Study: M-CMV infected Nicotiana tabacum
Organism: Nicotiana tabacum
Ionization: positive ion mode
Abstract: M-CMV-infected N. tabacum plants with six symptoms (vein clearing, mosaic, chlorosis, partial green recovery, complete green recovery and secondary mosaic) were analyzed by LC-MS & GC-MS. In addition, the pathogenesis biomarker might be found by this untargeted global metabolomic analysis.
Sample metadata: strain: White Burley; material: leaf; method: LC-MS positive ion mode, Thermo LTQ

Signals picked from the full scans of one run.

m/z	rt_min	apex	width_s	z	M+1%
247.1	1.91	2.9e4	3	-	-
82.9	1.91	2.4e4	4	-	-
430.0	1.91	2.2e4	2	-	-
120.1	1.91	2.0e4	2	-	-
297.1	1.91	1.8e4	3	-	-
353.1	1.91	1.6e4	2	-	-
238.9	1.92	4.2e4	2	-	-
419.3	1.92	1.5e4	2	1	33
443.4	1.92	1.4e4	3	-	-
225.2	1.93	3.1e4	3	-	-
227.1	1.93	1.2e4	3	-	-
219.2	1.94	3.5e4	2	-	-
100.0	1.94	2.9e4	2	-	-
298.2	1.94	2.8e4	2	-	-
270.1	1.94	2.1e4	3	-	-
374.2	1.94	1.8e4	4	-	-
354.1	1.94	1.5e4	3	-	-
290.2	1.94	1.2e4	4	-	-
206.1	1.95	3.0e4	7	-	-
221.1	1.95	2.2e4	3	-	-
237.1	1.95	1.7e4	3	-	-
246.2	1.95	1.6e4	2	-	-
228.1	1.95	1.1e4	7	-	-
154.0	1.96	1.1e4	5	-	-
324.1	1.96	3.8e4	3	-	-
260.2	1.96	2.3e4	2	-	-
408.1	1.97	1.5e4	3	-	-
361.4	1.97	1.5e4	3	-	-
284.2	1.99	4.6e4	5	1	28
224.1	1.99	2.3e4	5	-	-
138.1	1.99	2.1e4	4	-	-
257.1	1.99	1.7e4	2	-	-
384.8	1.99	1.5e4	4	-	-
281.2	1.99	1.4e4	17	-	-
385.2	2.00	1.4e4	4	-	-
204.2	2.01	4.2e4	17	-	-
184.1	2.02	5.3e4	2	-	-
203.1	2.02	5.0e4	2	-	-
353.2	2.02	1.9e4	2	1	29
347.4	2.02	1.7e4	2	-	-
